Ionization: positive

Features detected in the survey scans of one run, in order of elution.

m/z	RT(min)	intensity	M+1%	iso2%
499.577	6.31	2.1e4	-	-
177.957	6.31	2.1e4	-	-
289.174	6.31	2.0e4	31	-
992.237	6.31	1.5e4	-	-
557.797	6.31	1.5e4	-	-
599.690	6.31	1.5e4	-	-
534.790	6.31	1.4e4	37	-
992.105	6.31	1.0e4	-	-
926.513	6.31	1.0e4	48	-
159.946	6.31	8.3e3	-	-
336.220	6.31	7.2e3	-	-
992.397	6.31	6.7e3	-	-
314.029	6.31	6.1e3	-	-
143.953	6.31	5.5e3	-	-
837.842	6.31	5.3e3	146	-
770.954	6.31	4.9e3	-	-
267.943	6.31	3.7e4	-	-
269.643	6.31	2.8e4	27	-
564.313	6.31	2.6e4	34	-
525.300	6.31	2.5e4	37	-
289.177	6.31	2.2e4	-	-
763.258	6.31	1.9e4	75	-
771.958	6.31	1.7e4	76	-
518.734	6.31	1.7e4	-	-
297.147	6.31	1.4e4	32	-
522.795	6.31	1.4e4	40	-
374.189	6.31	1.4e4	39	-
485.776	6.31	1.2e4	-	-
521.639	6.31	1.2e4	70	-
772.956	6.31	1.1e4	76	-
516.047	6.31	1.1e4	-	-
268.318	6.31	1.0e4	-	-
997.673	6.31	9.9e3	44	-
487.120	6.31	9.9e3	-	-
521.971	6.31	8.8e3	-	-
557.289	6.31	8.6e3	-	-
507.552	6.31	8.6e3	-	-
500.983	6.31	8.6e3	-	-
478.554	6.31	8.2e3	-	-
730.403	6.31	7.9e3	72	-
641.361	6.31	7.7e3	-	-
774.462	6.31	7.0e3	-	-
275.634	6.31	6.6e3	-	-
564.771	6.31	6.4e3	-	-
296.056	6.31	6.2e3	-	-
681.421	6.31	5.4e3	109	-
258.643	6.32	2.1e4	-	-
565.783	6.32	1.3e4	-	-
543.271	6.32	1.0e4	45	-
525.798	6.32	9.5e3	-	-
148.532	6.32	8.4e3	-	-
291.618	6.32	8.2e3	34	-
603.409	6.32	7.9e3	-	-
796.969	6.32	7.6e3	-	-
483.239	6.32	7.3e3	-	-
298.145	6.32	6.3e3	45	-
540.311	6.32	6.1e3	-	-
783.955	6.32	5.0e3	78	-
351.201	6.32	1.6e4	70	-
502.283	6.32	1.6e4	-	-
558.300	6.32	8.5e3	37	-
260.661	6.32	7.9e3	-	-
767.991	6.32	5.3e3	-	-
543.771	6.32	5.2e3	-	-
552.267	6.32	5.0e3	-	-
535.295	6.33	3.5e4	33	-
765.977	6.33	3.2e4	88	-
797.473	6.33	1.4e4	80	-
277.665	6.33	1.4e4	37	-
595.259	6.33	7.7e3	-	-
566.294	6.33	7.5e3	34	-
597.281	6.33	4.0e4	-	-
775.986	6.33	2.6e4	91	-
805.461	6.33	1.2e4	88	-
788.981	6.33	8.9e3	91	-
602.272	6.33	8.8e3	-	-
553.790	6.33	5.2e3	-	-
301.635	6.34	1.8e4	44	-
598.276	6.34	1.3e4	18	-
318.617	6.34	9.6e3	32	-
586.303	6.34	8.2e3	29	-
778.987	6.34	6.9e3	99	-
520.838	6.34	5.7e3	-	-
416.770	6.34	5.3e3	52	-
240.102	6.34	1.2e4	-	-
559.382	6.34	1.2e4	-	-
318.119	6.34	8.6e3	-	-
365.200	6.34	6.4e3	61	-
522.589	6.35	3.7e4	-	-
400.546	6.35	2.5e4	-	-
435.300	6.35	8.8e3	-	-
604.438	6.35	6.9e3	37	-
306.132	6.35	6.0e3	-	-
603.295	6.35	1.9e4	-	-
606.307	6.35	1.5e4	-	-
333.334	6.35	7.3e3	-	-
619.264	6.35	5.3e3	-	-
560.413	6.36	1.2e4	30	-
595.279	6.36	6.9e3	-	-
306.126	6.36	6.4e3	-	-
471.331	6.36	2.9e4	-	-
555.290	6.36	8.6e3	26	-
611.246	6.36	6.3e3	-	-
532.618	6.36	5.8e3	-	-
495.317	6.36	5.4e3	-	-
553.312	6.36	5.4e3	-	-
427.305	6.37	3.6e4	-	-
399.248	6.37	3.0e4	-	-
516.387	6.37	2.0e4	25	-
612.347	6.37	9.4e3	31	-
488.588	6.37	5.3e3	-	-
421.233	6.37	3.9e4	19	-
435.287	6.37	9.4e3	-	-
509.286	6.37	6.1e3	34	-
472.360	6.38	3.4e4	26	5
383.278	6.38	2.7e4	-	-
384.308	6.38	1.4e4	24	-
61.008	6.38	8.3e3	-	-
465.260	6.38	6.6e3	-	-
356.277	6.38	5.7e3	-	-
428.335	6.38	3.3e4	25	-
97.992	6.38	2.9e4	-	-
214.918	6.38	2.3e4	-	-
271.154	6.38	1.0e4	-	-
255.942	6.38	6.4e3	-	-
128.019	6.38	5.8e3	-	-
570.340	6.39	1.8e4	25	-
167.012	6.39	8.7e3	-	-
238.627	6.39	5.4e3	-	-
317.207	6.39	1.5e4	-	-
143.996	6.39	1.1e4	-	-
399.770	6.39	6.0e3	-	-
531.262	6.39	6.0e3	-	-
239.966	6.39	5.4e3	-	-
303.232	6.39	5.4e3	22	-
81.522	6.40	2.2e4	-	-
142.977	6.40	2.1e4	-	-
473.265	6.40	1.2e4	-	-
110.008	6.40	1.1e4	-	-
84.960	6.40	2.3e4	-	-
626.375	6.40	1.3e4	33	-
123.040	6.40	1.0e4	-	-
337.272	6.40	1.0e4	26	-
385.189	6.40	1.0e4	-	-
170.096	6.40	9.2e3	-	-
112.978	6.40	7.4e3	-	-
547.235	6.40	6.5e3	-	-
209.190	6.40	6.2e3	20	-
225.911	6.40	5.0e3	-	-
284.330	6.41	1.1e4	-	-
470.382	6.42	1.2e4	-	-
283.227	6.42	7.4e3	-	-
507.295	6.42	9.9e3	45	-
409.747	6.42	6.3e3	38	-
782.558	6.43	1.9e4	-	-
725.553	6.43	1.1e4	38	-
301.608	6.43	1.0e4	-	-
278.604	6.43	1.0e4	-	-
581.251	6.43	7.2e3	-	-
586.239	6.43	6.1e3	-	-
279.096	6.43	1.3e4	-	-
536.228	6.43	1.3e4	-	-
372.347	6.43	1.0e4	22	-
538.225	6.43	5.7e3	-	-
510.768	6.43	5.1e3	-	-
251.645	6.44	2.7e4	38	-
481.818	6.44	2.4e4	-	-
457.203	6.44	2.3e4	21	-
531.283	6.44	7.0e3	-	-
502.517	6.44	6.3e3	-	-
252.643	6.44	5.8e3	-	-
341.301	6.44	5.6e3	-	-
462.518	6.44	5.0e3	-	-
308.294	6.44	2.2e4	22	-
959.602	6.44	1.4e4	48	-
426.570	6.44	9.2e3	-	-
512.318	6.45	1.9e4	74	-
539.280	6.45	1.3e4	52	-
778.928	6.45	7.3e3	78	-
489.776	6.45	5.6e3	51	-
508.759	6.45	5.3e3	-	-
486.265	6.45	1.3e4	-	-
512.816	6.45	1.3e4	47	-
422.301	6.45	8.6e3	-	-
489.769	6.45	6.2e3	-	-
498.778	6.45	5.2e3	-	-
917.593	6.46	1.4e4	52	18
470.288	6.46	1.1e4	67	-
497.750	6.46	7.8e3	-	-
331.125	6.46	5.2e3	-	-
289.654	6.46	2.5e4	-	-
528.363	6.46	1.2e4	-	-
271.650	6.46	9.9e3	30	-
373.872	6.46	9.6e3	59	-
435.221	6.46	8.0e3	-	-
939.570	6.46	7.6e3	54	41
805.004	6.46	5.6e3	65	-
738.944	6.46	5.6e3	77	-
998.589	6.47	3.3e4	30	-
184.072	6.47	2.6e4	-	-
